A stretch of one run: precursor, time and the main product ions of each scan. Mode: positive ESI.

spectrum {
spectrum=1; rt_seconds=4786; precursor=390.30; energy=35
341.2674	999
359.1674	165
355.2533	51
151.0569	33
190.8880	31
311.7380	21
}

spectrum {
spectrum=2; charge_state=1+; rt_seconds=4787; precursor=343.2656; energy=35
325.2722	999
307.1768	33
}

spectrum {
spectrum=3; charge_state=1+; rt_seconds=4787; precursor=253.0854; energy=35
235.1638	999
151.0282	860
197.0530	227
193.1370	155
191.2346	146
238.0825	128
211.0602	106
169.1080	95
94.9879	87
141.1853	73
183.0805	71
133.0215	58
170.9561	53
128.9026	51
211.9274	48
239.1837	47
223.8586	45
84.9262	44
207.2503	38
240.0285	38
126.9921	36
234.1469	35
141.9546	33
167.1283	31
121.0829	31
81.0080	30
182.1318	29
134.9937	29
}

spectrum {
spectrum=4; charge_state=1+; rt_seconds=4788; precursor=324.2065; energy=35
268.2057	999
212.1396	42
}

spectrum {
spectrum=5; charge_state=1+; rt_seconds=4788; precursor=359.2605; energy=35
341.4124	999
323.3744	196
247.2064	74
163.0264	73
204.0650	71
315.0916	65
215.0590	56
239.1968	53
149.1255	53
232.0471	48
173.0033	30
136.9114	23
}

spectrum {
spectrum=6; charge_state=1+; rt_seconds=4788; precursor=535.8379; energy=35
517.5409	999
330.3743	623
277.0836	580
266.0166	379
259.1689	333
526.0376	267
518.2257	149
}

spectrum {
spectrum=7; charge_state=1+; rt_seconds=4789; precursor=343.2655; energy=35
325.2365	999
307.0909	42
}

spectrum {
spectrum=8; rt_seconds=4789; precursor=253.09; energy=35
151.0261	999
235.1218	497
152.1582	198
237.9231	174
103.9789	149
153.0625	144
174.9309	141
198.9667	118
217.2448	113
161.0087	87
94.9776	77
}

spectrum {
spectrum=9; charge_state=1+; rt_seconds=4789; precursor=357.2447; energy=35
341.2690	999
323.1180	63
315.2823	62
247.1590	31
233.2118	30
183.1003	22
135.0494	20
}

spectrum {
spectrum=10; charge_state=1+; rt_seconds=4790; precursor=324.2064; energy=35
268.2102	999
212.1420	26
}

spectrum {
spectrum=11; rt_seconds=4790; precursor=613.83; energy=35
596.2453	999
463.3341	224
577.4665	224
386.7585	212
}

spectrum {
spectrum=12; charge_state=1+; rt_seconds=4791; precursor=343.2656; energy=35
325.2817	999
307.1902	23
287.2025	23
}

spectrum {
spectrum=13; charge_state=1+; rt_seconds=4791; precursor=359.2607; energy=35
341.2446	999
251.2612	218
247.1686	153
265.3306	59
310.0900	49
197.2465	41
316.3591	41
323.3503	30
315.3534	26
269.8737	26
148.9510	21
}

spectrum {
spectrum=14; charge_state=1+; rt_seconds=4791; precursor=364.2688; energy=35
347.2050	999
305.2736	503
346.0337	447
329.2700	370
355.1344	321
172.8250	243
185.0628	199
148.8677	167
225.2195	146
324.7742	139
125.0568	138
161.0305	133
217.1120	127
268.1965	112
140.8399	109
135.1303	103
169.0634	90
259.2357	74
273.3432	67
236.8936	66
323.2596	63
203.1293	51
320.8385	47
241.3043	47
223.0771	35
136.9675	35
144.9996	33
152.9373	32
}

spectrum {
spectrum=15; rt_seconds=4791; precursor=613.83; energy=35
596.4290	999
591.7181	341
356.1514	326
277.0029	243
335.3418	210
228.8296	200
569.9824	188
455.5543	167
435.2096	158
359.2971	150
245.9416	123
525.3030	80
}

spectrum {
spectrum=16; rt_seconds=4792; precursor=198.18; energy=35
96.9939	999
107.0132	900
82.9469	794
120.8845	725
92.8985	704
94.9667	558
128.0833	486
66.9262	450
111.0288	437
80.9291	421
179.9730	410
99.9724	363
68.9447	352
114.0878	337
156.9040	321
135.0005	296
124.9952	284
96.1330	249
176.0339	229
108.9563	170
85.9986	169
139.0495	128
123.0444	105
138.0988	96
71.9482	96
140.1855	94
178.8781	73
177.1971	66
}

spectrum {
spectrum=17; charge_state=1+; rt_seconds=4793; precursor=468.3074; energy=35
450.4020	999
184.0409	185
}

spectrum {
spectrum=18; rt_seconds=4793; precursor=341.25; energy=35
323.3445	999
247.3118	52
305.2790	32
147.0308	30
149.1485	26
203.1637	21
}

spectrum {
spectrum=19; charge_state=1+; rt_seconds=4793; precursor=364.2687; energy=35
305.1854	999
347.2134	453
344.0019	404
319.1085	287
333.9052	250
346.0087	229
206.9923	216
295.0894	209
320.0658	203
137.1103	202
135.1337	195
152.9729	192
277.2324	188
274.2249	172
209.0089	171
169.0422	154
185.1396	153
146.9734	149
141.0924	135
323.0608	108
220.1349	99
297.0742	97
315.1121	94
333.1118	90
349.1384	88
237.1310	87
113.0664	78
245.1947	66
}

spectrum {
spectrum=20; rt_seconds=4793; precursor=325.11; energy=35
268.1772	999
269.1578	726
289.1266	117
288.3135	79
307.1605	70
270.9883	63
247.0950	47
212.1481	28
195.0428	28
316.2110	20
}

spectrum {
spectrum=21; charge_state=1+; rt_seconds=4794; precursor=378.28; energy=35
360.7291	999
359.6811	248
113.0037	175
369.2206	165
161.1356	128
286.0457	113
277.2998	113
305.9370	91
195.1507	80
139.0391	72
304.0322	58
337.1904	51
347.1274	37
144.8182	35
357.3141	35
356.0747	30
316.1278	30
320.2080	30
259.9946	28
293.1083	25
257.9132	23
330.8029	23
197.1528	21
}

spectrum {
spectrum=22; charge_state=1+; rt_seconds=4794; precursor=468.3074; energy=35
450.4756	999
184.0839	204
}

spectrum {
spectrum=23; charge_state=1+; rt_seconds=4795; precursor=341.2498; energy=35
323.3595	999
247.2075	66
168.9616	30
136.8635	27
146.9828	24
299.1341	24
277.3447	21
}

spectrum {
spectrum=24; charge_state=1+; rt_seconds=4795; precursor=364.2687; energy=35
347.0669	999
346.1471	992
305.1302	385
203.1109	324
318.9153	311
278.9100	210
177.0489	179
328.0871	174
319.9377	170
271.2439	162
184.9542	154
171.0199	144
258.0619	144
278.1074	142
125.1164	140
328.8967	133
133.0180	121
187.1992	115
264.9390	107
108.9726	101
168.1029	97
165.1461	94
111.0403	93
295.1104	87
304.0389	73
211.2525	64
274.7869	59
268.0138	40
}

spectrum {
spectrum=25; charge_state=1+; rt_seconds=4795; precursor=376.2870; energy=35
359.0045	999
150.9594	855
327.2697	694
235.9331	532
366.9297	490
221.0795	290
251.0215	280
308.7037	211
358.1153	189
347.6612	146
120.9944	127
137.9806	109
195.1278	87
334.9473	73
}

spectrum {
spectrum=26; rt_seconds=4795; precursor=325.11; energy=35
269.2076	999
289.0262	260
307.1096	253
288.2910	169
255.2226	73
270.9900	65
207.1570	62
162.8389	60
225.0680	58
185.0215	50
144.8354	47
253.1425	45
258.7184	36
166.0688	33
229.1945	22
}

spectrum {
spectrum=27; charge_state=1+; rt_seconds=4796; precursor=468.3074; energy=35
450.4807	999
184.0205	190
}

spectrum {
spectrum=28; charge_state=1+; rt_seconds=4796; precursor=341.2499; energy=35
323.2466	999
161.1336	39
247.2601	30
305.1999	29
120.9458	23
211.1538	22
231.2571	20
}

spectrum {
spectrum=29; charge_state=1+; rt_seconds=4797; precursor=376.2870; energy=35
341.2400	999
359.1062	970
150.9710	301
235.2800	169
149.0589	147
242.9573	111
254.9374	108
210.9689	104
154.0393	98
152.8153	90
357.4317	79
269.9638	73
313.1565	71
327.2184	59
291.1703	58
226.8732	56
186.8292	52
324.6972	39
182.7969	38
}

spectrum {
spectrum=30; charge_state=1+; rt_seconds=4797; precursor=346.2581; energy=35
328.2355	999
329.1182	593
275.1775	504
293.2197	362
210.9596	246
311.2566	231
253.0253	202
297.0734	148
169.0279	112
315.1984	105
225.2216	90
199.2034	84
269.2640	83
249.3060	81
207.0685	81
183.1720	81
267.2426	80
251.2409	79
105.0190	77
304.3559	74
179.0620	68
240.9819	68
197.1428	67
238.9429	60
279.1744	59
193.1581	56
237.1713	51
223.2315	50
}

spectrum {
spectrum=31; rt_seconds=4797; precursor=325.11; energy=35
268.1727	999
269.1607	630
288.8839	157
307.2723	91
270.9648	36
213.0735	29
212.1737	21
}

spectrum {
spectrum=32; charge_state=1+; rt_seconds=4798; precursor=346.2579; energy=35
328.1947	999
275.1974	469
329.2311	448
293.2278	178
187.0700	157
314.9602	126
278.8172	103
120.9844	96
220.0096	94
199.1247	90
237.2433	82
176.8837	68
209.1721	57
211.0076	54
139.1490	52
302.1622	51
230.9191	50
125.0060	48
109.0376	41
194.8742	41
154.9308	39
190.9806	39
153.8472	37
234.8112	35
311.1293	33
181.0515	31
141.0821	28
214.2538	26
}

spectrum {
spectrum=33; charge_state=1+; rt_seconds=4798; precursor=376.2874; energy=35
341.3186	999
358.2982	512
359.3622	317
368.0162	265
151.1011	221
335.1497	198
243.0569	161
325.0392	127
291.1447	126
327.1942	123
283.0037	74
344.9562	73
182.8956	58
179.1773	56
287.3440	55
129.0299	54
303.7303	49
159.2062	47
311.1284	45
213.1454	43
284.1999	42
318.0630	41
337.1559	38
226.8088	28
332.2052	28
134.0517	26
217.2014	25
269.0677	25
}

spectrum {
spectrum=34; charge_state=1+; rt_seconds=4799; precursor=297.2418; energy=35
279.2838	999
238.9828	73
221.1066	67
153.1350	55
196.9449	41
251.1748	39
121.0497	34
261.2585	34
243.2199	30
181.0648	26
225.2393	26
148.9757	25
}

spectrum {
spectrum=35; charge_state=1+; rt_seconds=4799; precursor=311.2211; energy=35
293.1326	999
275.2943	318
143.0067	70
211.1360	55
269.1715	51
224.9438	40
209.1552	38
201.0673	36
156.8448	35
183.0613	33
227.0254	33
251.1192	32
249.1760	31
194.9272	25
184.9398	24
213.1441	22
270.0812	21
}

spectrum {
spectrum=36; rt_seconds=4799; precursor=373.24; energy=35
355.3863	999
230.8735	664
279.3250	529
265.0604	357
235.1218	340
177.0813	319
157.0803	307
339.3220	191
}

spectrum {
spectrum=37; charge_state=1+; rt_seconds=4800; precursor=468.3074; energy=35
451.5078	999
450.5119	165
184.0148	101
185.2207	49
256.2844	23
}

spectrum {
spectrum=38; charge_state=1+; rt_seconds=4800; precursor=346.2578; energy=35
328.1979	999
329.1755	448
233.1253	272
251.2285	257
296.8910	233
225.2005	194
315.1260	165
154.9526	164
197.0270	158
304.9805	144
113.0673	131
303.2238	122
241.1156	120
167.0496	111
255.3136	111
267.0807	109
253.2458	104
238.9825	95
275.1410	86
158.9774	75
205.2404	69
211.1681	69
169.1233	69
311.3177	66
235.2680	64
287.7926	62
191.0432	62
261.2215	60
}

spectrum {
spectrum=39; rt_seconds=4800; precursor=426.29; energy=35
408.8250	999
407.2757	663
408.0727	593
378.0959	439
265.1225	409
274.7088	357
298.9977	346
314.1603	306
247.1587	293
326.9549	274
365.9016	208
390.9198	196
339.0918	157
279.9716	143
183.2153	116
}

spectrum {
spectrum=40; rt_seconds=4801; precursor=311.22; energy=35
293.3054	999
211.1609	261
252.8819	95
270.2104	88
226.8733	66
257.2658	65
121.0627	56
234.9569	42
249.1948	41
249.9455	36
240.9731	31
123.0955	26
195.0768	23
}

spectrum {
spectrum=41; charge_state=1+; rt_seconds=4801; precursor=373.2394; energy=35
355.4260	999
354.7932	620
279.2553	325
305.9869	273
219.1039	204
231.2263	174
129.0145	163
337.3517	161
130.8494	135
252.9388	125
269.2444	112
157.0259	105
314.1866	96
147.0609	94
283.0284	90
239.7508	82
331.8110	70
151.0668	68
364.1513	57
356.3575	56
173.1922	56
161.1490	50
311.3282	44
200.7876	39
277.1179	39
323.1703	36
}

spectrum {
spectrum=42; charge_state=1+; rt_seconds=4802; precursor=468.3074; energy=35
451.3370	999
450.4088	312
183.9744	241
185.0833	70
}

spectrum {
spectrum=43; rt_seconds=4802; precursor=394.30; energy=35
377.2482	999
341.1057	684
376.4207	387
324.2311	296
323.1804	258
237.1067	225
349.4226	212
228.7755	202
334.7838	202
196.9123	200
303.7664	181
254.8954	164
290.1805	155
161.1642	104
}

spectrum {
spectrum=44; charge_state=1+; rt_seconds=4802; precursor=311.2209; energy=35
293.1218	999
251.3009	47
211.0067	46
293.7370	46
269.2141	28
267.0134	27
135.0528	27
217.2121	23
184.8373	23
253.2050	23
155.1279	23
138.9271	21
169.1228	20
191.1940	20
}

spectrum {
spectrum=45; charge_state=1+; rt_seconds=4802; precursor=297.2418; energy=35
279.2206	999
239.1969	95
197.1413	53
261.2120	42
219.1957	38
243.0715	27
138.9706	26
255.0150	26
211.1542	21
136.8299	21
}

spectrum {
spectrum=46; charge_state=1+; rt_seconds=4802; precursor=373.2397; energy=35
355.2054	999
356.0334	180
327.3171	173
337.2964	110
172.9261	108
283.2017	104
215.2385	94
202.9265	85
239.1972	80
302.6973	63
242.8982	56
147.0779	45
125.0083	36
313.1924	36
251.2033	31
329.3320	30
168.9054	29
285.2999	28
187.0453	26
207.8822	26
269.1482	26
152.9190	25
287.2486	22
328.0257	22
367.7686	22
143.1697	21
255.1673	20
157.0359	20
}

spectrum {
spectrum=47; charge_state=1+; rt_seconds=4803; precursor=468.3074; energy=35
450.3716	999
451.4230	807
184.0402	295
185.0907	41
}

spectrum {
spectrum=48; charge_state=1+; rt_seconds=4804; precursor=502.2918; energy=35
484.2177	999
361.3431	563
441.3823	135
269.1320	112
287.3380	41
464.9533	33
467.0254	28
226.9012	23
157.0825	22
}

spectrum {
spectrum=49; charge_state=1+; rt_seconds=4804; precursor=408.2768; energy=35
390.3181	999
341.3836	993
323.3192	925
391.2650	670
366.9685	436
285.3391	390
373.1845	339
399.0753	307
359.1771	264
297.1648	237
318.1829	198
305.2778	171
388.4113	153
362.4345	139
241.0292	138
245.0926	136
278.8919	117
226.8160	107
266.3075	92
300.1857	90
292.2639	83
158.9672	71
217.2236	70
318.8366	64
237.2130	58
173.1621	54
281.3000	54
252.8534	53
}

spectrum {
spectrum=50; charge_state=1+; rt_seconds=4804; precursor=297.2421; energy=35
279.1836	999
239.1727	55
197.0153	24
221.2338	21
251.2672	21
243.2482	21
}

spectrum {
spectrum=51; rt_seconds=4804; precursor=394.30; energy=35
334.0758	999
341.2758	811
376.2492	635
377.2362	547
283.2346	514
358.0467	355
207.2554	297
150.9690	144
263.9873	118
}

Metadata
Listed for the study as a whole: food metagenome, blank sample
Acquired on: LTQ-FT (Thermo Fisher Scientific)
Run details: food: Liquid milk; organism: food metagenome
Title: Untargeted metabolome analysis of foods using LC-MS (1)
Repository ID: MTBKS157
